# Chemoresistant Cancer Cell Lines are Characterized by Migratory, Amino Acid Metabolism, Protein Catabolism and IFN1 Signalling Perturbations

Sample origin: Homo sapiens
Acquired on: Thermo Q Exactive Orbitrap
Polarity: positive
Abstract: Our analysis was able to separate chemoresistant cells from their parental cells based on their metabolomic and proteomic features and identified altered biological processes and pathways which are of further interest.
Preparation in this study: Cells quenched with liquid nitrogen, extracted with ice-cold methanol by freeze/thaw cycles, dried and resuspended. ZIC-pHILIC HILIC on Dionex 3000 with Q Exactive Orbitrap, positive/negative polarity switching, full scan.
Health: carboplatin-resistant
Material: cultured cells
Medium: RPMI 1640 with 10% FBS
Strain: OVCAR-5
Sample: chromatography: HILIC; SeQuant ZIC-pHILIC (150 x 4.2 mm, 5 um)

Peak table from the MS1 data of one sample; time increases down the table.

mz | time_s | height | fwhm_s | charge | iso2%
289.0970 | 49 | 6.7e5 | 62 | - | -
144.9188 | 50 | 6.5e5 | 25 | - | -
209.1648 | 50 | 6.0e5 | 39 | - | -
144.9351 | 52 | 1.5e6 | 164 | - | -
324.8061 | 52 | 6.6e5 | 20 | - | -
277.2297 | 52 | 6.4e5 | 17 | - | -
144.9641 | 53 | 3.4e6 | 24 | - | -
130.1590 | 53 | 6.2e5 | 5 | - | -
145.0462 | 54 | 6.9e5 | 29 | - | -
279.1590 | 54 | 6.3e5 | 17 | - | -
422.7439 | 59 | 5.8e5 | 13 | - | -
341.7639 | 59 | 1.3e6 | 28 | - | -
256.0591 | 59 | 6.1e5 | 31 | - | -
235.9376 | 61 | 7.2e5 | 8 | - | -
144.9197 | 61 | 6.1e5 | 22 | - | -
597.6387 | 63 | 7.3e5 | 26 | - | -
144.9566 | 63 | 6.9e5 | 5 | - | -
144.1032 | 66 | 1.5e6 | 5 | - | -
146.9588 | 66 | 1.2e6 | 12 | - | -
147.0041 | 66 | 8.4e5 | 24 | - | -
235.8685 | 66 | 6.1e5 | 9 | - | -
144.9603 | 67 | 2.9e6 | 11 | - | -
145.0080 | 67 | 8.1e5 | 11 | - | -
224.1281 | 67 | 5.7e5 | 26 | - | -
146.9644 | 68 | 7.7e5 | 12 | - | -
498.4010 | 68 | 6.3e5 | 37 | - | -
144.9382 | 69 | 1.3e6 | 15 | - | -
351.7520 | 70 | 5.6e5 | 13 | - | -
168.0687 | 73 | 8.4e5 | 23 | - | -
419.0561 | 73 | 5.6e5 | 5 | - | -
684.5725 | 73 | 5.5e5 | 8 | - | -
240.7938 | 75 | 6.6e5 | 100 | - | -
212.1056 | 75 | 5.8e5 | 34 | - | -
331.8128 | 75 | 5.7e5 | 34 | - | -
287.8148 | 75 | 5.5e5 | 7 | - | -
144.9625 | 77 | 1.8e6 | 5 | - | -
227.1874 | 78 | 5.8e5 | 31 | - | -
279.1588 | 79 | 5.6e5 | 16 | - | -
235.9376 | 80 | 7.2e5 | 5 | - | -
144.9654 | 81 | 3.3e6 | 7 | - | -
145.0045 | 81 | 3.0e6 | 11 | - | -
146.9604 | 81 | 1.3e6 | 11 | - | -
233.9389 | 85 | 8.0e5 | 5 | - | -
421.0547 | 89 | 6.8e5 | 17 | - | -
324.8061 | 89 | 6.1e5 | 9 | - | -
144.9593 | 91 | 1.9e6 | 5 | - | -
233.9388 | 92 | 8.6e5 | 13 | - | -
144.9663 | 93 | 1.8e6 | 5 | - | -
144.9386 | 93 | 1.2e6 | 11 | - | -
233.9240 | 93 | 6.2e5 | 5 | - | -
351.7514 | 93 | 6.1e5 | 14 | - | -
145.0047 | 99 | 2.0e6 | 15 | - | -
147.0033 | 99 | 1.1e6 | 15 | - | -
424.7411 | 101 | 6.9e5 | 8 | - | -
106.0863 | 102 | 6.4e5 | 31 | - | -
144.9701 | 105 | 2.9e6 | 167 | - | -
340.2811 | 107 | 5.6e5 | 8 | - | -
421.0547 | 110 | 7.2e5 | 32 | - | -
351.7515 | 110 | 6.9e5 | 18 | - | -
235.9220 | 110 | 1.0e6 | 8 | - | -
147.0255 | 111 | 7.1e5 | 51 | - | -
684.5722 | 112 | 6.0e5 | 48 | - | -
599.4015 | 113 | 8.8e5 | 64 | - | -
145.0013 | 114 | 3.0e6 | 8 | - | -
151.0967 | 114 | 5.6e5 | 69 | - | -
239.1388 | 114 | 5.5e5 | 10 | - | -
144.9665 | 115 | 2.0e6 | 5 | - | -
209.1647 | 116 | 6.0e5 | 36 | - | -
233.9390 | 117 | 8.8e5 | 23 | - | -
235.9374 | 117 | 8.0e5 | 13 | - | -
463.6824 | 117 | 6.1e5 | 19 | - | -
145.0045 | 118 | 2.7e6 | 8 | - | -
146.9621 | 118 | 1.3e6 | 16 | - | -
224.1279 | 119 | 6.3e5 | 36 | - | -
331.7244 | 119 | 6.2e5 | 25 | - | -
376.7475 | 119 | 5.5e5 | 41 | - | -
150.1123 | 120 | 7.5e5 | 100 | - | -
597.6383 | 120 | 6.3e5 | 55 | - | -
144.9638 | 120 | 3.0e6 | 12 | - | -
422.7440 | 120 | 7.2e5 | 30 | - | -
146.9896 | 123 | 2.9e6 | 132 | - | -
233.9337 | 123 | 7.3e5 | 6 | - | -
144.1025 | 124 | 6.8e5 | 8 | - | -
145.8692 | 124 | 6.0e5 | 9 | - | -
335.8090 | 127 | 5.8e5 | 26 | - | -
249.1847 | 128 | 5.8e5 | 6 | - | -
144.9662 | 130 | 1.7e6 | 4 | - | -
144.9594 | 131 | 2.2e6 | 10 | - | -
146.9997 | 131 | 1.7e6 | 5 | - | -
193.0947 | 131 | 6.6e5 | 14 | - | -
144.9381 | 132 | 1.5e6 | 41 | - | -
702.4962 | 132 | 6.3e5 | 36 | - | -
232.1906 | 132 | 6.2e5 | 46 | - | -
227.1874 | 132 | 6.1e5 | 29 | - | -
146.9328 | 134 | 6.5e5 | 50 | - | -
144.9975 | 135 | 2.9e6 | 85 | - | -
168.0687 | 135 | 6.1e5 | 11 | - | -
144.9660 | 138 | 2.8e6 | 5 | - | -
144.9598 | 138 | 1.7e6 | 5 | - | -
326.8232 | 138 | 6.0e5 | 19 | - | -
331.2538 | 139 | 7.3e5 | 102 | - | -
250.0508 | 139 | 5.5e5 | 28 | - | -
501.7156 | 140 | 6.6e5 | 32 | - | -
145.0010 | 144 | 2.4e6 | 5 | - | -
194.1176 | 144 | 6.5e5 | 7 | - | -
168.0687 | 146 | 7.8e5 | 10 | - | -
331.7240 | 148 | 5.6e5 | 45 | - | -
144.9630 | 149 | 2.7e6 | 4 | - | -
146.9604 | 149 | 1.3e6 | 5 | - | -
145.0046 | 150 | 2.1e6 | 5 | - | -
147.0030 | 150 | 1.0e6 | 5 | - | -
279.1590 | 150 | 5.5e5 | 18 | - | -
235.9377 | 151 | 7.9e5 | 7 | - | -
224.1279 | 152 | 6.8e5 | 51 | - | -
145.0009 | 153 | 2.8e6 | 5 | - | -
144.9588 | 153 | 1.5e6 | 4 | - | -
146.9994 | 153 | 1.2e6 | 5 | - | -
597.6385 | 153 | 7.2e5 | 28 | - | -
424.7418 | 153 | 6.7e5 | 20 | - | -
147.0257 | 153 | 5.9e5 | 27 | - | -
144.9662 | 154 | 1.5e6 | 6 | - | -
145.0305 | 155 | 1.2e6 | 69 | - | -
146.9349 | 155 | 6.4e5 | 30 | - | -
209.1649 | 156 | 6.6e5 | 6 | - | -
289.0970 | 158 | 7.2e5 | 26 | - | -
130.1590 | 159 | 6.4e5 | 53 | - | -
145.0074 | 160 | 1.0e6 | 13 | - | -
351.7513 | 161 | 6.5e5 | 12 | - | -
212.1056 | 161 | 5.7e5 | 29 | - | -
374.2365 | 162 | 1.0e6 | 73 | - | -
331.2534 | 162 | 6.8e5 | 32 | - | -
335.8094 | 162 | 6.3e5 | 22 | - | -
145.0025 | 163 | 3.1e6 | 10 | - | -
501.7150 | 163 | 6.3e5 | 24 | - | -
233.9240 | 164 | 9.5e5 | 12 | - | -
95.0604 | 164 | 6.4e5 | 16 | - | -
209.1647 | 165 | 7.5e5 | 4 | - | -
146.9960 | 166 | 1.1e6 | 7 | - | -
279.1587 | 166 | 6.3e5 | 12 | - | -
144.9630 | 167 | 2.9e6 | 6 | - | -
146.9595 | 167 | 1.4e6 | 12 | - | -
233.8755 | 167 | 6.4e5 | 7 | - | -
256.0587 | 167 | 6.0e5 | 31 | - | -
141.1135 | 168 | 1.5e6 | 88 | - | -
332.1218 | 168 | 1.2e6 | 14 | - | -
240.7940 | 169 | 7.4e5 | 40 | - | -
235.9320 | 170 | 5.8e5 | 8 | - | -
249.1847 | 170 | 5.7e5 | 16 | - | -
227.6769 | 170 | 5.5e5 | 5 | - | -
192.1384 | 171 | 6.8e5 | 40 | - | -
146.9923 | 172 | 1.9e6 | 29 | - | -
233.9391 | 172 | 9.2e5 | 17 | - | -
235.9376 | 172 | 8.3e5 | 11 | - | -
144.9598 | 173 | 1.8e6 | 5 | - | -
146.9999 | 173 | 1.4e6 | 6 | - | -
227.1874 | 173 | 5.8e5 | 12 | - | -
329.8449 | 173 | 5.7e5 | 6 | - | -
145.0010 | 174 | 2.9e6 | 6 | - | -
162.9844 | 174 | 6.0e5 | 23 | - | -
144.9383 | 175 | 1.0e6 | 14 | - | -
193.0946 | 175 | 6.2e5 | 18 | - | -
146.9316 | 176 | 6.7e5 | 12 | - | -
212.0846 | 176 | 6.0e5 | 105 | - | -
144.9585 | 177 | 7.9e5 | 8 | - | -
144.9632 | 179 | 2.3e6 | 4 | - | -
215.0352 | 179 | 8.6e5 | 9 | - | -
463.6819 | 179 | 5.7e5 | 38 | - | -
885.5462 | 180 | 1.0e6 | 7 | - | -
239.1388 | 180 | 7.1e5 | 64 | - | -
100.1121 | 180 | 5.9e5 | 5 | - | -
213.0989 | 181 | 2.9e6 | 10 | 1 | -
214.0908 | 181 | 2.0e6 | 8 | - | -
884.5417 | 181 | 1.1e6 | 6 | - | -
810.5254 | 181 | 1.0e6 | 6 | - | -
339.2895 | 181 | 6.3e5 | 8 | - | -
764.5416 | 182 | 2.1e6 | 8 | 1 | -
766.5565 | 182 | 1.9e6 | 7 | 1 | -
144.9665 | 182 | 1.6e6 | 9 | - | -
570.4727 | 182 | 1.5e6 | 6 | - | -
146.9681 | 182 | 1.2e6 | 6 | - | -
651.4031 | 182 | 9.0e5 | 8 | - | -
812.5414 | 182 | 8.4e5 | 6 | - | -
814.5577 | 182 | 6.8e5 | 5 | - | -
475.2971 | 182 | 1.6e6 | 12 | - | -
904.5902 | 182 | 1.3e6 | 7 | - | -
145.0296 | 182 | 1.0e6 | 8 | - | -
791.5597 | 182 | 1.0e6 | 9 | - | -
684.5716 | 182 | 1.0e6 | 17 | - | -
369.3510 | 182 | 8.2e5 | 9 | - | -
566.3035 | 182 | 6.9e5 | 7 | - | -
766.4020 | 183 | 2.1e6 | 6 | 1 | 66
146.9853 | 183 | 2.1e6 | 20 | - | -
762.5254 | 183 | 2.0e6 | 11 | - | -
1006.6580 | 183 | 1.0e6 | 7 | 1 | -
336.1807 | 183 | 6.7e5 | 27 | - | -
990.6637 | 184 | 2.5e6 | 7 | 1 | -
852.5583 | 184 | 9.5e5 | 5 | - | -
853.5605 | 184 | 8.4e5 | 5 | - | -
906.6034 | 184 | 6.8e5 | 5 | - | -
588.4853 | 184 | 5.8e5 | 6 | - | -
786.5312 | 184 | 5.7e5 | 5 | - | -
790.5564 | 185 | 2.6e6 | 10 | - | -
387.3303 | 185 | 1.4e6 | 12 | - | -
603.4656 | 185 | 1.1e6 | 10 | - | -
730.4857 | 185 | 9.6e5 | 8 | - | -
734.4962 | 185 | 6.1e5 | 5 | - | -
1210.8143 | 186 | 2.2e6 | 7 | 1 | 40
1197.8270 | 186 | 2.0e6 | 9 | - | -
548.3866 | 186 | 1.2e6 | 5 | - | -
624.4164 | 186 | 1.1e6 | 10 | - | -
902.5734 | 186 | 9.4e5 | 8 | - | -
401.3246 | 186 | 8.8e5 | 5 | - | -
628.5514 | 186 | 8.6e5 | 7 | - | -
132.7580 | 186 | 7.7e5 | 7 | - | -
132.8694 | 186 | 7.6e5 | 6 | - | -
495.4406 | 186 | 5.6e5 | 4 | - | -
530.4785 | 187 | 2.0e6 | 13 | - | -
928.2715 | 187 | 1.8e6 | 18 | - | -
504.3612 | 187 | 1.3e6 | 7 | - | -
536.1657 | 187 | 1.2e6 | 12 | - | -
190.0500 | 187 | 1.0e6 | 36 | - | -
751.4806 | 187 | 8.1e5 | 5 | - | -
798.5858 | 188 | 2.0e6 | 8 | 1 | -
610.1839 | 188 | 1.7e6 | 8 | 1 | 46
145.0008 | 188 | 1.4e6 | 6 | - | -
480.4045 | 188 | 1.1e6 | 19 | - | -
748.5259 | 188 | 1.0e6 | 10 | - | -
602.4157 | 188 | 8.8e5 | 8 | - | -
436.3419 | 189 | 2.5e6 | 12 | - | -
930.2710 | 189 | 2.5e6 | 14 | 1 | -
587.4428 | 189 | 2.0e6 | 12 | - | -
429.3725 | 189 | 1.7e6 | 14 | - | -
610.5389 | 189 | 1.7e6 | 12 | - | -
87.3995 | 189 | 1.6e6 | 4 | - | -
404.3732 | 189 | 1.1e6 | 10 | - | -
170.1184 | 189 | 9.5e5 | 6 | - | -
688.6079 | 189 | 8.4e5 | 5 | - | -
322.8277 | 189 | 8.3e5 | 5 | - | -
113.1327 | 189 | 7.3e5 | 9 | - | -
351.2893 | 190 | 3.4e6 | 10 | 1 | -
167.0341 | 190 | 1.4e6 | 25 | - | -
798.3130 | 190 | 1.1e6 | 10 | - | -
87.5110 | 190 | 1.0e6 | 4 | - | -
487.3341 | 190 | 9.6e5 | 6 | - | -
639.5749 | 190 | 7.3e5 | 7 | - | -
558.5092 | 191 | 3.1e6 | 17 | 1 | -
739.6051 | 191 | 2.3e6 | 20 | - | -
688.5201 | 191 | 2.2e6 | 16 | - | -
740.6144 | 191 | 2.0e6 | 8 | - | -
612.5556 | 191 | 1.9e6 | 14 | - | -
660.5774 | 191 | 1.8e6 | 10 | - | -
820.6067 | 191 | 1.5e6 | 13 | - | -
463.3784 | 191 | 1.3e6 | 11 | - | -
121.0285 | 191 | 1.0e6 | 15 | - | -
235.9255 | 191 | 1.0e6 | 9 | - | -
371.3138 | 191 | 9.0e5 | 9 | - | -
768.5948 | 191 | 2.8e6 | 22 | - | -
551.5040 | 191 | 2.8e6 | 16 | - | -
228.1957 | 191 | 2.7e6 | 13 | - | -
600.4690 | 191 | 2.7e6 | 17 | - | -
418.3530 | 191 | 2.4e6 | 14 | - | -
502.3163 | 191 | 2.0e6 | 14 | - | -
834.5960 | 191 | 2.0e6 | 13 | - | -
842.3392 | 191 | 1.7e6 | 15 | 1 | -
1000.7856 | 191 | 1.6e6 | 8 | 1 | -
793.5925 | 191 | 1.6e6 | 24 | - | -
432.3681 | 191 | 1.1e6 | 31 | - | -
531.4817 | 191 | 1.0e6 | 11 | - | -
754.5281 | 191 | 7.8e5 | 5 | - | -
87.1755 | 191 | 7.3e5 | 4 | - | -
446.3835 | 191 | 6.3e5 | 6 | - | -
87.3997 | 192 | 3.5e6 | 5 | - | -
87.5112 | 192 | 1.7e6 | 4 | - | -
388.3393 | 192 | 1.2e6 | 17 | - | -
314.2772 | 192 | 8.3e5 | 7 | - | -
149.0173 | 192 | 5.7e5 | 5 | - | -
752.5148 | 193 | 2.6e6 | 11 | 1 | -
832.5827 | 193 | 2.4e6 | 15 | - | -
533.3885 | 193 | 1.8e6 | 19 | - | -
796.5408 | 193 | 1.7e6 | 14 | - | -
811.6012 | 193 | 1.7e6 | 20 | - | -
209.1538 | 193 | 1.5e6 | 21 | - | -
840.5674 | 193 | 1.4e6 | 12 | - | -
579.5339 | 193 | 1.4e6 | 27 | - | -
502.4468 | 193 | 9.6e5 | 12 | - | -
226.1802 | 194 | 3.3e6 | 19 | - | -
512.4161 | 194 | 3.0e6 | 15 | - | -
355.3682 | 194 | 2.6e6 | 15 | - | -
812.6125 | 194 | 2.5e6 | 16 | - | -
638.5709 | 194 | 1.9e6 | 17 | - | -
304.2483 | 194 | 1.5e6 | 12 | - | -
267.2682 | 194 | 1.3e6 | 14 | - | -
836.6126 | 194 | 1.1e6 | 22 | - | -
601.4714 | 194 | 1.0e6 | 8 | - | -
742.5758 | 194 | 1.0e6 | 24 | - | -
696.6477 | 194 | 9.8e5 | 5 | - | -
724.5273 | 194 | 9.7e5 | 16 | - | -
616.5781 | 194 | 8.4e5 | 26 | - | -
87.2874 | 194 | 5.6e5 | 5 | - | -
468.3901 | 195 | 3.1e6 | 18 | - | -
354.3365 | 195 | 1.8e6 | 13 | - | -
780.5512 | 195 | 1.7e6 | 21 | - | -
766.5730 | 195 | 1.5e6 | 15 | - | -
835.5960 | 195 | 1.5e6 | 6 | - | -
360.3465 | 195 | 1.5e6 | 24 | - | -
415.3421 | 195 | 1.1e6 | 16 | - | -
419.3161 | 195 | 9.8e5 | 16 | - | -
488.3591 | 196 | 3.5e6 | 25 | 1 | -
556.4419 | 196 | 3.2e6 | 12 | - | -
806.5667 | 196 | 2.8e6 | 14 | - | -
644.4934 | 196 | 2.8e6 | 14 | 1 | -
374.3263 | 196 | 2.6e6 | 29 | - | -
424.3630 | 196 | 2.5e6 | 25 | - | -
795.6066 | 196 | 1.8e6 | 32 | - | -
769.5945 | 196 | 1.8e6 | 34 | - | -
748.6094 | 196 | 1.7e6 | 39 | - | -
770.6698 | 196 | 1.0e6 | 11 | - | -
797.6202 | 196 | 9.0e5 | 14 | - | -
87.1759 | 196 | 8.9e5 | 17 | - | -
700.6257 | 196 | 8.7e5 | 9 | - | -
640.5873 | 196 | 8.2e5 | 11 | - | -
773.5818 | 197 | 2.3e6 | 12 | - | -
735.5643 | 197 | 2.2e6 | 19 | - | -
423.3510 | 197 | 1.7e6 | 21 | - | -
436.3998 | 197 | 1.7e6 | 14 | - | -
320.3161 | 197 | 1.7e6 | 20 | - | -
330.2459 | 197 | 1.5e6 | 20 | - | -
434.3841 | 197 | 1.5e6 | 22 | - | -
352.3210 | 197 | 1.4e6 | 19 | - | -
698.6087 | 197 | 7.2e5 | 9 | - | -
366.3726 | 197 | 7.0e5 | 5 | - | -
745.5985 | 198 | 3.7e6 | 26 | - | -
444.3320 | 198 | 2.9e6 | 24 | - | -
299.2581 | 198 | 2.6e6 | 16 | - | -
87.5114 | 198 | 2.1e6 | 14 | - | -
306.3004 | 198 | 1.2e6 | 20 | - | -
324.8257 | 198 | 1.0e6 | 21 | - | -
291.1936 | 198 | 8.1e5 | 25 | - | -
87.6228 | 198 | 6.8e5 | 10 | - | -
810.5990 | 199 | 3.5e6 | 24 | - | -
678.5042 | 199 | 2.7e6 | 17 | - | -
316.2845 | 199 | 2.1e6 | 16 | - | -
409.3717 | 199 | 1.9e6 | 30 | - | -
807.5699 | 199 | 1.5e6 | 17 | - | -
679.5665 | 199 | 1.1e6 | 6 | - | -
469.3932 | 199 | 8.6e5 | 12 | - | -
391.3246 | 200 | 1.9e6 | 9 | - | -
380.3369 | 200 | 1.9e6 | 26 | - | -
378.3484 | 200 | 1.7e6 | 16 | - | -
345.1848 | 200 | 1.6e6 | 41 | - | -
754.5339 | 200 | 9.9e5 | 9 | - | -
743.5802 | 200 | 9.5e5 | 12 | - | -
288.1993 | 200 | 8.7e5 | 6 | - | -
98.3207 | 200 | 8.1e5 | 9 | - | -
769.5372 | 201 | 2.7e6 | 14 | - | -
690.5430 | 201 | 2.4e6 | 14 | - | -
355.2845 | 201 | 2.4e6 | 19 | - | -
651.5392 | 201 | 1.4e6 | 10 | - | -
316.2304 | 201 | 1.2e6 | 15 | - | -
787.5272 | 201 | 9.1e5 | 21 | - | -
297.2420 | 201 | 8.3e5 | 8 | - | -
675.5431 | 201 | 2.3e6 | 21 | - | -
763.5939 | 201 | 2.2e6 | 24 | - | -
796.6168 | 201 | 2.1e6 | 28 | - | -
716.5583 | 201 | 1.4e6 | 14 | - | -
336.3091 | 201 | 9.1e5 | 22 | - | -
380.2798 | 201 | 8.4e5 | 9 | - | -
92.0582 | 201 | 7.4e5 | 62 | - | -
336.3266 | 202 | 2.2e6 | 21 | - | -
707.5398 | 202 | 2.0e6 | 29 | - | -
391.3421 | 202 | 2.0e6 | 17 | - | -
400.3055 | 202 | 1.8e6 | 25 | - | -
144.9368 | 202 | 6.7e5 | 8 | - | -
421.3173 | 203 | 2.5e6 | 33 | 1 | -
720.5814 | 203 | 2.4e6 | 38 | - | -
357.3000 | 203 | 2.0e6 | 32 | - | -
356.2802 | 203 | 2.0e6 | 27 | - | -
774.5919 | 203 | 1.8e6 | 12 | - | -
375.3100 | 203 | 1.7e6 | 16 | - | -
303.2893 | 203 | 1.5e6 | 15 | - | -
271.2268 | 203 | 1.3e6 | 18 | - | -
374.7490 | 203 | 1.1e6 | 18 | - | -
370.3280 | 203 | 7.3e5 | 4 | - | -
692.5576 | 204 | 2.2e6 | 14 | - | -
449.3489 | 204 | 1.1e6 | 5 | - | -
289.2730 | 204 | 8.0e5 | 18 | - | -
327.2530 | 204 | 6.8e5 | 13 | - | -
213.0987 | 204 | 6.1e5 | 12 | - | -
373.2946 | 205 | 3.2e6 | 21 | - | -
392.3381 | 205 | 1.6e6 | 14 | - | -
205.0860 | 205 | 1.3e6 | 26 | - | -
352.2924 | 205 | 7.5e5 | 9 | - | -
378.2647 | 206 | 2.3e6 | 19 | - | -
362.2901 | 206 | 1.5e6 | 24 | - | -
285.2250 | 206 | 1.1e6 | 28 | - | -
260.1677 | 206 | 1.0e6 | 11 | - | -
427.3034 | 206 | 9.6e5 | 14 | - | -
425.2665 | 206 | 7.9e5 | 5 | - | -
396.2955 | 206 | 6.8e5 | 8 | - | -
332.2878 | 207 | 3.6e6 | 45 | - | -
